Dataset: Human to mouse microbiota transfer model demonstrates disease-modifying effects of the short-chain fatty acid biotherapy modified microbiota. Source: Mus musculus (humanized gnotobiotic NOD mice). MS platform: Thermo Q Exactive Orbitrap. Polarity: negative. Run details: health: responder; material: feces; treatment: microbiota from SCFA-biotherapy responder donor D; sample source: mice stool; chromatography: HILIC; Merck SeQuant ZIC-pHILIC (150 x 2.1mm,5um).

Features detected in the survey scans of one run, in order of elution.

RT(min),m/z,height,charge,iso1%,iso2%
15.61,450.1994,2.9e5,-,-,-
15.61,559.1857,2.9e5,-,-,-
15.62,335.1459,1.2e6,-,-,-
15.62,273.1453,6.8e5,-,-,-
15.62,253.0569,6.1e5,-,-,-
15.62,117.0102,3.7e5,-,-,-
15.62,178.0720,2.9e5,-,-,-
15.62,303.1196,2.7e5,-,-,-
15.64,334.1257,8.5e5,1,14,-
15.64,119.0233,4.5e5,-,-,-
15.65,257.1255,2.7e6,-,-,-
15.65,233.0776,5.3e5,-,-,-
15.65,328.1875,4.1e5,-,-,-
15.65,222.0775,2.5e5,-,-,-
15.67,154.9752,3.6e5,-,-,-
15.67,195.0411,3.1e5,-,-,-
15.68,294.0831,1.8e6,1,16,-
15.68,207.0158,6.7e5,-,-,-
15.68,317.1469,6.5e5,1,17,-
15.68,99.0087,4.2e5,-,-,-
15.68,389.1240,2.9e5,-,-,-
15.68,336.1492,2.8e5,-,-,-
15.68,168.9907,2.6e5,-,-,-
15.70,90.9712,1.5e6,-,-,-
15.70,129.0193,1.4e6,1,6,-
15.70,167.0349,1.2e6,-,-,-
15.70,260.1250,9.2e5,-,-,-
15.70,148.0614,6.2e5,-,-,-
15.70,251.0560,5.8e5,-,-,-
15.71,495.1697,1.0e6,-,-,-
15.73,346.0555,8.5e5,1,14,-
15.74,358.1617,1.7e6,1,18,-
15.74,90.9712,1.4e6,-,-,-
15.76,468.1506,2.6e6,1,24,49
15.76,162.0771,1.5e6,-,-,-
15.76,322.1143,7.5e5,1,15,-
15.76,443.1779,7.4e5,-,-,-
15.76,204.9811,4.9e5,-,-,-
15.76,210.0519,4.3e5,-,-,-
15.76,471.0854,3.2e5,2,52,-
15.76,223.0456,2.9e5,-,-,-
15.76,266.0886,2.9e5,-,-,-
15.77,132.0665,2.4e6,1,6,-
15.77,305.0879,1.3e6,-,-,-
15.77,405.1147,1.1e6,1,21,10
15.77,343.0892,3.3e5,-,-,-
15.77,259.0822,2.5e5,-,-,-
15.79,432.1740,2.6e6,1,27,9
15.79,313.1402,7.6e5,-,-,-
15.79,210.9919,7.3e5,-,-,-
15.79,154.0510,6.6e5,-,-,-
15.79,223.0282,6.0e5,-,-,-
15.79,496.1722,2.5e5,-,-,-
15.80,369.1661,4.4e5,-,-,-
15.82,173.0090,1.5e6,-,-,-
15.82,134.0471,5.1e5,-,-,-
15.82,163.0399,3.4e5,-,-,-
15.82,365.0991,3.2e5,-,-,-
15.82,232.0459,3.0e5,-,-,-
15.82,181.0506,2.8e5,-,-,-
15.85,286.0675,1.1e6,-,-,-
15.85,196.0703,4.8e5,-,-,-
15.88,357.1048,6.9e5,-,-,-
15.88,315.1313,6.4e5,-,-,-
15.88,639.1088,6.4e5,1,27,-
15.88,230.0669,5.0e5,-,-,-
15.90,90.9713,1.3e6,-,-,-
15.90,212.0443,8.5e5,-,-,-
15.90,328.0165,2.7e5,-,-,-
15.91,301.1037,6.1e5,-,-,-
15.91,241.0024,3.0e5,-,-,-
15.93,296.0886,1.1e6,1,13,-
15.93,537.2172,4.2e5,1,26,-
15.93,322.0776,2.6e5,-,-,-
15.94,108.0423,4.0e5,-,-,-
15.97,218.0126,6.4e5,-,-,-
15.97,181.0142,5.2e5,-,-,-
15.97,321.1306,5.2e5,-,-,-
15.97,473.1500,2.5e5,-,-,-
16.02,301.1516,2.2e6,1,14,5
16.02,282.0648,5.2e5,-,-,-
16.02,160.0251,2.7e5,-,-,-
16.03,228.1717,2.9e5,-,-,-
16.05,265.0566,4.2e5,-,-,-
16.06,195.0298,2.6e5,-,-,-
16.08,305.0812,9.8e5,-,-,-
16.08,216.1352,7.5e5,1,10,-
16.08,239.0340,2.6e5,-,-,-
16.10,271.1040,4.9e5,1,12,-
16.10,281.1256,4.8e5,-,-,-
16.10,268.0857,3.2e5,-,-,-
16.11,291.0723,8.2e5,-,-,-
16.11,258.0614,3.6e5,-,-,-
16.13,349.1615,7.0e5,1,18,-
16.13,259.0233,3.6e5,-,-,-
16.13,116.0174,3.5e5,-,-,-
16.13,316.0791,3.0e5,-,-,-
16.14,232.0285,1.6e6,-,-,-
16.14,289.1400,4.9e5,-,-,-
16.14,293.0453,4.0e5,-,-,-
